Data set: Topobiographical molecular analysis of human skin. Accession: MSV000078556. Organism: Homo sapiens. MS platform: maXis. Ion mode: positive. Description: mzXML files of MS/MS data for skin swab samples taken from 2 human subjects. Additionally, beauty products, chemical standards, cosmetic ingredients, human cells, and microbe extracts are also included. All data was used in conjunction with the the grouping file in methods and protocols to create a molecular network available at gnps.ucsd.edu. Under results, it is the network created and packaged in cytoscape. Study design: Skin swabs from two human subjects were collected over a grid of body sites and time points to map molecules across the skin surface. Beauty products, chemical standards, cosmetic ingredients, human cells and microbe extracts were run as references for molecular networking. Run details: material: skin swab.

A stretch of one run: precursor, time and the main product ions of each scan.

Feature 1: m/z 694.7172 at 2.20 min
x = [110.072,130.067,159.076,177.083,264.106,347.146,492.221,508.246,536.245,549.260,646.298,652.311,680.293,680.808]
abundance = [1.00,0.48,0.53,0.35,0.32,0.35,0.70,0.62,0.37,0.36,0.45,0.32,0.36,0.35]

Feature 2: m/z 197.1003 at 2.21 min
x = [108.020,123.048,125.061,141.054,149.063,151.039,152.045,157.020,178.125,179.070,180.073,192.981,195.097,195.152]
abundance = [0.15,0.05,0.26,0.05,0.10,1.00,0.06,0.05,0.05,0.55,0.09,0.05,0.04,0.05]

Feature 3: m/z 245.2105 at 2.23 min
x = [95.048,95.085,101.063,114.090,132.102,153.091,182.153,192.081,197.128,199.058,211.127,216.068,228.122,239.150]
abundance = [0.77,0.29,0.30,0.24,0.31,1.00,0.45,0.36,0.60,0.26,0.36,0.26,0.28,0.31]

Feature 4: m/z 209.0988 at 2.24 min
x = [108.021,117.089,123.041,136.047,138.103,139.060,149.058,151.067,155.109,163.120,181.051,192.073,194.056,206.133]
abundance = [0.81,0.48,0.52,0.48,0.50,0.44,1.00,0.56,0.48,0.54,0.63,0.50,0.85,0.48]

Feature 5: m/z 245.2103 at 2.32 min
x = [109.065,132.101,135.079,136.080,151.112,153.089,169.121,182.152,188.079,197.132,199.178,211.132,213.119,229.147]
abundance = [0.20,1.00,0.12,0.11,0.19,0.29,0.29,0.11,0.12,0.19,0.38,0.57,0.14,0.12]

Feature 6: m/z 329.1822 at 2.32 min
x = [103.055,105.032,109.067,119.050,120.081,133.084,136.076,137.078,149.059,166.088,213.160,228.158,312.121,327.176]
abundance = [0.12,0.08,0.08,0.09,0.08,0.07,1.00,0.12,0.21,0.14,0.18,0.20,0.09,0.10]

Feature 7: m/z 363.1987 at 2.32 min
x = [117.061,123.045,125.068,150.055,163.074,167.066,199.105,213.158,228.180,263.110,305.158,315.126,343.243,345.090]
abundance = [0.74,0.59,0.64,0.59,1.00,0.59,0.86,0.90,0.57,0.59,0.69,0.64,0.59,0.62]

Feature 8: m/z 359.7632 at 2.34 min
x = [105.033,116.072,120.077,158.118,163.075,213.153,229.121,231.167,243.130,279.182,342.202,343.159,343.209,344.163]
abundance = [0.37,0.16,0.12,0.25,0.77,0.17,0.33,0.37,0.21,0.12,1.00,0.14,0.23,0.12]

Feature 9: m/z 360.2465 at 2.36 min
x = [105.037,131.050,137.060,158.118,163.075,164.080,185.165,189.121,201.123,229.118,230.124,231.171,243.132,342.203]
abundance = [0.23,0.17,0.19,0.17,1.00,0.15,0.15,0.21,0.40,0.57,0.14,0.19,0.15,0.36]

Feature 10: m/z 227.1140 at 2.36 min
x = [95.049,121.099,123.082,135.078,140.047,149.061,155.069,156.075,167.070,169.120,181.048,209.080,210.159,211.131]
abundance = [0.14,0.16,0.14,0.17,0.27,0.18,0.77,0.18,0.22,0.34,1.00,0.51,0.16,0.31]

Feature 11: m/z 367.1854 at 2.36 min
x = [110.977,121.039,129.102,132.021,136.074,153.090,158.115,221.126,248.082,295.102,296.039,349.138,365.134,365.229]
abundance = [0.06,0.09,0.06,0.06,0.15,0.09,0.07,0.06,0.06,0.06,0.06,0.12,1.00,0.06]

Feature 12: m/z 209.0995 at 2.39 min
x = [105.030,109.067,111.050,112.042,117.074,127.088,133.068,135.117,149.060,153.092,161.061,187.082,189.128,190.127]
abundance = [0.85,0.51,0.45,0.45,0.53,0.45,0.47,0.51,1.00,0.74,0.49,0.51,0.58,0.75]

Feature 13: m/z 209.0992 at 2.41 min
x = [95.086,105.032,119.082,121.062,123.080,125.983,149.060,149.096,150.100,165.127,167.109,189.126,207.098,207.139]
abundance = [0.39,1.00,0.47,0.34,0.43,0.38,0.85,0.53,0.48,0.37,0.50,0.39,0.50,0.68]

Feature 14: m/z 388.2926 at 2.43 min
x = [133.086,134.091,177.112,221.139,222.143,239.149,265.164,283.175,327.200,371.228,372.231,373.234]
abundance = [0.37,0.03,0.35,0.09,0.02,0.04,0.03,0.05,0.06,1.00,0.19,0.05]

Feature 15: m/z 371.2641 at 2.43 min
x = [89.059,130.046,133.086,134.089,177.112,178.115,221.136,239.150,265.159,283.176,298.676,326.169,327.202,355.165]
abundance = [0.06,0.05,1.00,0.05,0.43,0.06,0.13,0.06,0.09,0.15,0.05,0.08,0.16,0.07]

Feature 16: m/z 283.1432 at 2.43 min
x = [125.094,131.050,137.084,139.116,167.101,182.101,204.071,209.121,238.177,245.069,262.095,265.141,269.156,281.135]
abundance = [0.38,0.38,0.38,0.38,0.46,0.42,0.37,0.46,0.38,0.42,0.38,1.00,0.45,0.82]

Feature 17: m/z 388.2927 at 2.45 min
x = [133.086,134.090,177.113,178.116,195.122,207.143,219.133,221.137,260.106,265.168,283.176,327.201,371.228,372.230]
abundance = [0.43,0.06,0.24,0.08,0.05,0.05,0.07,0.12,0.08,0.07,0.12,0.07,1.00,0.32]

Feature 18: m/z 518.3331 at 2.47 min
x = [120.082,129.102,181.047,186.122,207.078,253.095,267.154,279.169,314.191,319.120,352.159,510.262,512.614,515.246]
abundance = [0.49,1.00,0.62,1.00,0.70,0.56,0.59,0.54,0.59,0.54,0.54,0.64,0.73,0.57]

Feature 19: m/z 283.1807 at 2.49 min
x = [105.075,137.091,165.088,195.180,227.075,229.124,236.082,242.081,251.083,263.091,265.142,266.139,268.130,281.135]
abundance = [0.12,0.18,0.11,0.11,0.12,0.13,0.22,0.13,0.22,0.13,0.51,0.12,0.12,1.00]

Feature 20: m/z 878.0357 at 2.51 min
x = [387.653,549.147,585.644,655.823,676.344,697.371,711.375,767.915,768.897,825.421,825.924,848.405,851.454,869.435]
abundance = [0.53,0.75,0.51,0.66,0.64,0.56,0.78,0.93,0.56,0.59,1.00,0.54,0.51,0.81]

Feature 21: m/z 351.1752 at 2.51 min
x = [118.072,128.957,134.097,151.094,163.031,205.122,229.112,243.208,251.117,321.065,333.148,336.189,349.158,349.241]
abundance = [0.51,0.51,0.51,0.60,0.58,0.51,0.51,0.56,0.62,0.58,0.60,0.58,0.73,1.00]

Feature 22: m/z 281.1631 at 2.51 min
x = [123.081,135.117,167.069,187.042,200.111,203.106,207.104,219.073,238.129,239.043,256.910,263.129,265.138,279.113]
abundance = [0.42,0.47,0.41,0.44,0.41,0.42,0.39,0.39,0.53,0.39,0.39,0.56,0.69,1.00]

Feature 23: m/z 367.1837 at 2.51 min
x = [110.071,120.081,121.044,132.962,133.058,136.080,187.118,238.036,247.134,253.103,258.119,280.115,295.126,365.134]
abundance = [0.05,0.07,0.09,0.05,0.05,0.05,0.05,0.05,0.05,0.05,0.05,0.05,0.05,1.00]

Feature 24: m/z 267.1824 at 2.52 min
x = [105.069,135.043,135.073,143.075,149.060,152.955,181.083,187.111,201.026,221.120,247.127,249.144,250.075,265.142]
abundance = [0.59,0.52,0.52,0.52,0.55,0.52,0.55,0.57,0.62,0.59,0.59,0.74,0.64,1.00]

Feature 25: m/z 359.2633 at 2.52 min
x = [105.033,163.075,164.081,183.116,187.109,200.139,201.125,228.135,229.113,246.146,278.135,297.193,317.141,342.203]
abundance = [0.36,1.00,0.24,0.15,0.14,0.49,0.14,0.53,0.17,0.28,0.12,0.17,0.16,0.23]

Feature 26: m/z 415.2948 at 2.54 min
x = [97.067,131.069,133.086,134.089,177.111,221.140,239.153,265.166,268.161,283.173,309.203,327.202,353.211,371.223]
abundance = [0.07,0.08,1.00,0.06,0.59,0.23,0.11,0.08,0.06,0.08,0.10,0.13,0.08,0.17]

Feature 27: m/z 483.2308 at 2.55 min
x = [94.041,122.035,137.059,165.070,244.094,261.122,283.157,285.112,297.112,315.123,316.121,413.157,480.250,480.752]
abundance = [0.19,0.18,1.00,0.18,0.18,0.18,0.20,0.27,0.21,0.42,0.50,0.17,0.23,0.21]

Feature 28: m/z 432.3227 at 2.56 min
x = [120.081,133.086,158.113,177.112,178.113,221.138,239.143,265.161,309.189,327.201,371.225,415.253,416.256,417.255]
abundance = [0.04,0.36,0.03,0.25,0.05,0.08,0.04,0.09,0.04,0.05,0.09,1.00,0.20,0.06]

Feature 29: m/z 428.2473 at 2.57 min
x = [104.105,113.022,120.082,124.998,133.085,147.064,184.074,204.131,215.135,219.151,225.076,226.105,247.146,393.224]
abundance = [0.19,0.14,0.28,0.13,0.17,0.13,0.26,0.14,0.16,0.22,0.13,1.00,0.40,0.14]

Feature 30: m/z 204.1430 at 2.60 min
x = [95.089,102.055,132.103,137.060,143.106,147.009,147.096,158.118,158.153,159.121,160.118,186.111,187.123,202.182]
abundance = [0.03,0.05,0.16,0.03,0.26,0.03,0.04,1.00,0.03,0.12,0.05,0.05,0.06,0.07]

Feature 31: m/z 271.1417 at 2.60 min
x = [97.061,112.965,115.055,165.068,168.058,176.059,176.983,183.081,199.136,212.081,229.219,233.111,247.027,269.136]
abundance = [0.33,0.42,0.59,0.49,0.42,0.41,0.39,0.35,0.35,0.35,0.35,0.36,1.00,0.49]

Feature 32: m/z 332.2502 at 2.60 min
x = [105.032,132.103,137.060,149.060,150.063,163.076,173.128,201.124,219.136,245.183,272.186,274.161,285.106,299.149]
abundance = [0.15,0.26,0.18,1.00,0.29,0.16,0.90,0.49,0.29,0.24,0.08,0.09,0.11,0.14]

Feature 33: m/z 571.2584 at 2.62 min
x = [140.046,167.071,181.050,182.051,195.038,199.054,205.083,221.076,241.081,279.051,301.104,319.116,337.125,343.102]
abundance = [0.14,0.09,1.00,0.15,0.12,0.11,0.09,0.10,0.11,0.09,0.11,0.17,0.13,0.16]

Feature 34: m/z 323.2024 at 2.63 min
x = [101.058,111.043,155.033,155.071,156.072,173.081,175.077,199.094,217.107,218.110,261.133,293.114,305.162,321.130]
abundance = [0.06,0.09,0.05,0.17,0.05,0.31,0.05,0.06,1.00,0.17,0.13,0.04,0.05,0.06]

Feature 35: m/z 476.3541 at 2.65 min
x = [131.070,133.086,134.088,177.112,221.139,239.144,265.163,309.191,353.216,371.227,415.254,459.279,460.282,461.285]
abundance = [0.02,0.24,0.03,0.21,0.11,0.02,0.11,0.04,0.03,0.06,0.04,1.00,0.23,0.05]

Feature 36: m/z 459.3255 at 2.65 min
x = [131.070,133.086,134.090,175.096,177.111,221.137,265.164,283.171,293.116,299.140,309.190,329.153,371.229,415.254]
abundance = [0.10,1.00,0.12,0.08,0.52,0.28,0.08,0.12,0.07,0.07,0.16,0.07,0.11,0.12]

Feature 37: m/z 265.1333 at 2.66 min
x = [115.054,128.062,131.050,141.068,155.060,170.073,173.060,187.075,204.075,205.086,207.098,219.103,249.113,250.115]
abundance = [0.15,0.07,0.05,0.06,0.05,0.05,0.09,0.08,0.05,0.08,0.18,0.06,1.00,0.17]

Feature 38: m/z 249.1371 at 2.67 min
x = [115.054,116.061,128.062,129.071,141.070,157.064,159.080,171.081,187.075,189.092,204.078,219.102,221.118,231.102]
abundance = [1.00,0.32,0.44,0.43,0.63,0.48,0.48,0.39,0.74,0.60,0.45,0.48,0.38,0.60]

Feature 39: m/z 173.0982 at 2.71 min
x = [80.876,91.063,101.060,103.077,111.044,127.083,129.057,131.049,147.069,150.060,153.019,155.070,156.072,171.099]
abundance = [0.11,0.11,0.12,0.10,1.00,0.20,0.15,0.10,0.10,0.20,0.11,0.76,0.16,0.20]

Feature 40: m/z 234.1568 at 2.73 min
x = [99.048,101.058,111.044,112.050,130.062,147.115,155.070,156.074,173.080,174.084,189.089,199.095,217.107,218.110]
abundance = [0.04,0.03,0.26,0.05,0.04,0.03,0.20,0.04,0.43,0.09,0.04,0.11,1.00,0.18]

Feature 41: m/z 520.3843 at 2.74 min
x = [133.086,177.111,221.138,239.146,265.162,309.188,353.216,371.228,397.245,415.252,459.281,503.306,504.308,505.313]
abundance = [0.24,0.24,0.06,0.04,0.05,0.04,0.04,0.03,0.03,0.05,0.04,1.00,0.27,0.08]

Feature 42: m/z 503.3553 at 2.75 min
x = [131.071,133.086,147.045,177.111,178.114,215.143,221.139,261.147,265.163,309.187,347.078,427.234,459.283,460.289]
abundance = [0.13,1.00,0.11,0.70,0.18,0.14,0.17,0.13,0.18,0.13,0.16,0.11,0.22,0.16]

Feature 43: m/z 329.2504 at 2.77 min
x = [105.033,113.059,128.905,137.095,149.058,155.110,156.106,165.129,175.120,223.086,237.089,277.169,311.117,312.191]
abundance = [0.39,0.21,0.19,0.31,1.00,0.31,0.21,0.30,0.60,0.19,0.30,0.21,0.21,0.25]

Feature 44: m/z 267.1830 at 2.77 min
x = [105.069,106.066,123.079,141.092,150.074,163.107,167.080,186.045,217.125,229.061,239.127,249.132,265.102,265.140]
abundance = [0.14,0.14,0.23,0.27,0.15,0.15,0.20,0.15,0.16,0.16,0.15,0.15,0.30,1.00]

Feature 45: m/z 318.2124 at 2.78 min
x = [115.053,117.058,130.065,132.081,144.080,149.060,159.091,160.094,170.059,265.142,283.154,301.154,302.154,303.162]
abundance = [0.16,0.12,0.25,0.15,0.23,0.09,0.84,0.13,0.08,0.15,0.08,1.00,0.23,0.10]

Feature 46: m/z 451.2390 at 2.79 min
x = [123.042,167.073,217.105,233.078,237.107,239.091,301.117,329.137,347.150,348.155,353.138,359.148,421.180,449.212]
abundance = [0.15,0.13,0.14,0.17,0.16,1.00,0.19,0.14,0.89,0.16,0.14,0.14,0.33,0.16]

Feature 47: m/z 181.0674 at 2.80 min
x = [95.014,108.020,110.037,121.062,123.010,125.018,125.058,126.041,138.034,146.039,153.055,154.061,163.081,171.065]
abundance = [0.31,0.41,0.45,0.24,0.31,0.22,0.45,0.24,0.39,0.23,1.00,0.27,0.22,0.31]

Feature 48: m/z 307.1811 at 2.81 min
x = [105.031,108.016,138.028,149.070,181.050,182.090,193.011,223.132,229.160,237.022,271.155,275.156,290.172,305.137]
abundance = [0.41,0.43,0.48,0.43,1.00,0.44,0.41,0.76,0.43,0.43,0.43,0.50,0.48,0.63]

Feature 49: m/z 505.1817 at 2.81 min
x = [132.101,181.049,197.015,234.114,237.009,265.103,273.019,279.121,289.139,375.146,407.101,456.062,493.130,502.127]
abundance = [0.33,1.00,0.32,0.28,0.36,0.41,0.33,0.39,0.35,0.29,0.31,0.28,0.33,0.83]

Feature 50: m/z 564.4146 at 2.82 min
x = [133.086,175.094,177.112,221.138,265.163,307.147,309.190,353.217,459.282,503.304,529.316,547.332,548.335,549.336]
abundance = [0.20,0.03,0.24,0.16,0.08,0.03,0.06,0.04,0.05,0.04,0.04,1.00,0.33,0.07]

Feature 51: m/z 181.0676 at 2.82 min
x = [94.043,97.970,105.071,108.020,109.100,110.032,119.088,125.059,137.093,138.028,142.024,153.054,160.998,171.063]
abundance = [0.19,0.36,0.23,0.21,0.15,0.14,0.16,0.56,0.21,0.44,0.17,1.00,0.15,0.34]

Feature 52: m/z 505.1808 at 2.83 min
x = [101.069,120.079,127.081,133.097,136.080,159.077,209.151,234.972,239.088,246.168,265.139,279.171,426.281,440.759]
abundance = [0.47,0.46,0.53,0.58,0.49,0.44,0.88,0.47,0.70,0.72,1.00,0.65,0.47,0.67]

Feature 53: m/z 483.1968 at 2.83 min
x = [153.057,181.049,182.052,203.069,207.065,231.065,239.088,240.087,249.111,265.139,325.090,343.101,449.239,480.275]
abundance = [0.12,1.00,0.12,0.12,0.08,0.22,0.09,0.08,0.09,0.13,0.11,0.18,0.08,0.11]

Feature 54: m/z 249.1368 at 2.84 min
x = [115.053,128.061,129.070,131.049,141.070,157.064,159.081,161.060,171.080,173.059,187.075,189.092,221.114,231.102]
abundance = [0.42,0.44,0.41,0.48,0.69,0.53,0.52,0.48,0.42,0.49,1.00,0.60,0.51,0.45]

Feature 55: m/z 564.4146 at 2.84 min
x = [129.101,132.099,133.085,166.085,177.113,221.145,307.153,327.203,337.102,441.270,503.304,547.330,548.337,554.337]
abundance = [0.14,0.10,0.20,0.11,0.18,0.10,0.09,0.13,0.13,0.09,0.13,1.00,0.37,0.09]

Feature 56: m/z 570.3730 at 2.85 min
x = [157.099,189.088,214.127,219.104,249.117,250.112,267.125,285.120,307.151,333.173,361.169,442.041,516.854,517.894]
abundance = [0.21,0.32,0.21,0.37,0.35,0.28,0.24,0.26,0.35,0.21,1.00,0.24,0.22,0.26]

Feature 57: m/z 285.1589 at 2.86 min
x = [95.087,121.101,130.073,157.102,167.103,199.077,202.118,209.082,211.112,224.075,245.147,259.084,265.136,283.152]
abundance = [0.60,0.57,0.57,0.57,0.60,0.65,0.60,0.62,0.65,0.62,0.62,0.80,1.00,1.00]

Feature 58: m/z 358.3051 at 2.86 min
x = [105.032,131.086,135.057,137.057,163.074,179.042,199.181,207.101,227.176,228.175,245.186,247.176,254.116,285.116]
abundance = [0.09,0.06,0.06,0.09,0.54,0.07,1.00,0.08,0.49,0.09,0.33,0.07,0.06,0.08]

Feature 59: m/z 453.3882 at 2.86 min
x = [100.111,129.105,151.036,182.154,209.085,225.108,239.089,240.093,250.119,289.067,435.224,442.250,451.195,451.231]
abundance = [0.15,0.13,0.10,0.14,0.13,0.12,1.00,0.10,0.08,0.08,0.09,0.08,0.08,0.13]

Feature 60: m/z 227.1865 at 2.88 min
x = [99.080,109.100,123.079,127.075,127.111,133.100,149.134,151.112,169.121,173.131,191.142,209.153,210.156,225.110]
abundance = [0.14,0.35,0.34,0.20,0.37,0.16,0.18,0.53,0.22,0.30,0.58,1.00,0.18,0.17]
